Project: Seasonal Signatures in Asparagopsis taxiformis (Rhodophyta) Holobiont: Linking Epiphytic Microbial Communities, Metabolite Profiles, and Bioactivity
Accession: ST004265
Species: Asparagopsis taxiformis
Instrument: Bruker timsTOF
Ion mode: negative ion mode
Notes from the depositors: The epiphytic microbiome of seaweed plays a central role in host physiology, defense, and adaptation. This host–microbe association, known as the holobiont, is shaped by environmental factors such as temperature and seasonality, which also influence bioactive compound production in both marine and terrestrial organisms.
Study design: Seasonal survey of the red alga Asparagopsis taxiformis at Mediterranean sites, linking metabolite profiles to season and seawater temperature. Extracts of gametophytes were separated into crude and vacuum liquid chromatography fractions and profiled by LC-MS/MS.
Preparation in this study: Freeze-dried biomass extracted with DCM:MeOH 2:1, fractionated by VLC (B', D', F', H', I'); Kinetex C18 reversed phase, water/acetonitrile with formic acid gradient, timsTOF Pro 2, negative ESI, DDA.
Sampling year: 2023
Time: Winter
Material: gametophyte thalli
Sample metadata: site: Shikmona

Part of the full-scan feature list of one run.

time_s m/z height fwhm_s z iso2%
28 496.8805 3.2e4 5 - -
28 284.7333 3.1e4 5 - -
28 286.7314 2.9e4 5 - -
28 601.1290 2.6e4 7 - -
28 540.8310 2.6e4 5 - -
28 238.7860 2.6e4 5 - -
28 538.8332 2.6e4 5 - -
28 218.8805 2.5e4 5 - -
28 448.9356 2.4e4 5 - -
28 194.8363 2.3e4 5 - -
28 286.8566 2.3e4 5 - -
28 351.0229 2.2e4 7 - -
28 330.8062 2.2e4 7 - -
28 298.7423 2.1e4 5 - -
28 344.6897 2.1e4 5 - -
28 300.7402 2.1e4 5 - -
28 603.1266 2.0e4 7 - -
28 492.8853 2.0e4 5 - -
28 452.9307 2.0e4 5 - -
28 342.6921 1.8e4 5 - -
28 552.8408 1.7e4 5 - -
28 198.8309 1.6e4 5 - -
28 284.8586 1.6e4 5 - -
28 554.8384 1.6e4 5 - -
28 474.9774 1.6e4 7 - -
28 324.9283 1.5e4 5 - -
28 326.9263 1.5e4 5 - -
28 598.7891 1.4e4 5 - -
28 302.8819 1.3e4 5 - -
28 328.8078 1.2e4 5 - -
28 332.8040 1.2e4 7 - -
28 300.8843 1.1e4 5 - -
28 278.8373 1.1e4 5 - -
28 168.0336 1.1e4 10 - -
28 429.0308 9.6e3 7 - -
28 542.8286 9.4e3 5 - -
28 128.0354 9.3e3 9 - -
28 536.8352 9.2e3 5 - -
28 540.9546 9.0e3 7 - -
28 748.9810 8.9e3 7 - -
28 201.9909 8.3e3 11 - -
28 199.9929 7.4e3 11 - -
28 538.9566 6.9e3 7 - -
28 172.9413 6.6e3 7 - -
28 122.9758 4.6e3 9 - -
28 146.9065 4.1e3 11 - -
28 250.7393 2.9e3 15 - -
28 206.7893 2.9e3 13 - -
30 126.9050 2.1e6 7 - -
30 124.9914 1.0e6 9 1 5
30 333.0194 6.4e5 11 1 96
30 289.0700 5.8e5 9 1 34
30 172.8431 4.2e5 5 - -
30 218.8312 2.3e5 5 - -
30 170.8451 2.1e5 5 - -
30 174.8411 2.0e5 7 - -
30 216.8330 2.0e5 5 - -
30 220.8294 1.3e5 5 - -
30 507.1937 1.1e5 11 1 6
30 214.8351 1.0e5 5 - -
30 381.0056 9.8e4 7 - -
30 262.8217 7.1e4 5 - -
30 415.0221 4.4e4 7 - -
30 417.0197 4.2e4 7 - -
30 228.8135 3.5e4 9 - -
30 230.8113 3.5e4 9 - -
30 160.9642 3.3e4 7 - -
30 103.0038 2.8e4 7 - -
30 106.9809 2.8e4 9 - -
30 124.0074 2.5e4 9 - -
30 128.8932 2.5e4 7 - -
30 243.0990 2.3e4 11 - -
30 565.1474 2.1e4 9 - -
30 611.0938 2.0e4 9 1 -
30 152.0388 1.8e4 7 - -
30 589.1943 1.7e4 9 1 -
30 609.0956 1.7e4 9 1 -
30 110.9758 1.5e4 7 - -
30 587.1203 1.3e4 7 - -
30 277.0062 1.3e4 11 - -
30 516.9240 1.3e4 7 - -
30 210.0079 1.2e4 5 - -
30 190.9754 1.2e4 5 - -
30 208.9083 1.2e4 5 - -
30 282.9115 1.1e4 5 - -
30 589.1185 1.1e4 7 - -
30 154.9321 1.1e4 7 - -
30 166.0181 1.1e4 7 - -
30 567.1435 9.0e3 9 - -
30 581.0932 8.5e3 7 - -
30 204.9126 8.4e3 7 - -
30 693.1700 8.3e3 7 - -
30 206.9105 8.2e3 7 - -
30 671.1980 8.0e3 7 - -
30 379.0914 7.4e3 11 - -
30 185.0070 7.2e3 7 - -
30 138.0231 7.2e3 9 - -
30 156.9285 6.8e3 9 - -
30 669.1240 6.4e3 7 - -
30 469.0315 5.7e3 11 - -
30 713.0002 4.9e3 7 - -
30 148.9043 4.7e3 11 - -
30 647.1500 4.6e3 9 - -
30 345.0054 4.5e3 7 - -
30 693.0941 4.3e3 7 - -
30 663.0961 4.0e3 7 - -
30 116.0718 3.5e3 11 - -
30 477.0452 3.5e3 9 - -
32 417.0877 4.8e4 9 1 17
32 311.0405 3.2e4 6 1 42
32 311.0509 2.4e4 11 - -
32 356.9984 2.4e4 11 - -
32 355.0000 2.2e4 11 - -
32 130.0875 1.8e4 7 - -
32 499.0911 1.7e4 11 1 -
32 418.1715 1.6e4 6 - -
32 529.1641 1.5e4 9 - -
32 420.1693 1.4e4 6 - -
32 216.0879 1.3e4 7 - -
32 393.0438 1.2e4 9 - -
32 438.9907 1.1e4 9 - -
32 198.8842 1.1e4 9 - -
32 206.9822 1.0e4 8 - -
32 414.9472 9.8e3 9 - -
32 436.9927 9.1e3 9 - -
32 196.8864 8.7e3 9 - -
32 611.1661 8.4e3 7 - -
32 669.0511 7.4e3 7 - -
32 412.9496 7.3e3 7 - -
32 242.8338 7.0e3 7 - -
32 475.0468 6.6e3 9 - -
32 742.9688 6.4e3 7 - -
32 152.9367 6.0e3 9 - -
32 395.0410 5.8e3 9 - -
32 134.0473 5.7e3 6 - -
32 667.0523 5.6e3 7 - -
32 520.9947 5.5e3 9 - -
32 357.9890 5.3e3 8 - -
32 559.0990 5.1e3 8 - -
32 258.9844 5.0e3 9 - -
32 518.9961 5.0e3 11 - -
32 218.7892 5.0e3 9 - -
32 200.8830 4.9e3 7 - -
32 369.0000 4.5e3 9 - -
32 458.8976 4.3e3 7 - -
32 287.1400 4.0e3 6 - -
32 657.0775 4.0e3 8 - -
32 496.9526 3.8e3 7 - -
32 365.0325 3.6e3 11 - -
32 244.8316 3.5e3 7 - -
32 432.9859 3.5e3 8 - -
34 335.0845 1.0e5 11 1 18
34 192.9588 2.5e4 8 - -
34 176.9812 2.3e4 9 1 50
34 299.0068 2.2e4 11 - -
34 283.0291 1.9e4 13 1 14
34 236.9085 1.7e4 8 - -
34 238.9063 1.7e4 8 - -
34 411.0826 1.4e4 9 - -
34 220.9307 1.3e4 9 - -
34 222.9287 1.3e4 9 - -
34 477.0970 1.3e4 9 1 37
34 299.0988 1.2e4 15 - -
34 575.0783 7.6e3 9 - -
34 194.9560 6.7e3 6 - -
34 274.9624 6.0e3 8 - -
34 515.0672 5.8e3 8 - -
34 318.9117 4.5e3 8 - -
34 321.0693 4.2e3 9 - -
34 403.0707 3.9e3 8 - -
34 362.9426 2.8e3 8 - -
36 201.0258 3.4e5 13 1 14
36 343.0378 3.0e4 11 1 34
36 159.0152 2.5e4 10 1 16
36 351.0619 1.4e4 8 - -
36 493.0757 1.4e4 9 - -
36 433.0643 9.7e3 8 - -
36 143.0207 8.1e3 17 - -
36 275.0755 7.4e3 8 - -
36 509.0510 4.6e3 7 - -
36 236.9930 3.3e3 9 - -
38 217.0034 3.3e5 14 1 2
38 174.9927 5.2e4 14 - -
38 359.0154 4.1e4 10 1 18
38 157.0359 1.9e4 15 1 -
38 202.9877 1.8e4 10 - -
38 374.9928 1.8e4 11 - -
38 187.0102 1.5e4 10 1 21
38 317.0049 1.4e4 8 - -
38 301.0271 1.2e4 9 1 33
38 173.0135 9.5e3 17 - -
38 220.9963 7.5e3 13 - -
38 132.9821 7.3e3 14 - -
38 332.9824 7.2e3 9 - -
38 202.8363 6.0e3 15 - -
38 198.8401 5.1e3 15 - -
38 329.0214 4.6e3 7 - -
38 501.0276 4.2e3 7 - -
38 274.9943 3.7e3 6 - -
38 517.0044 3.0e3 8 - -
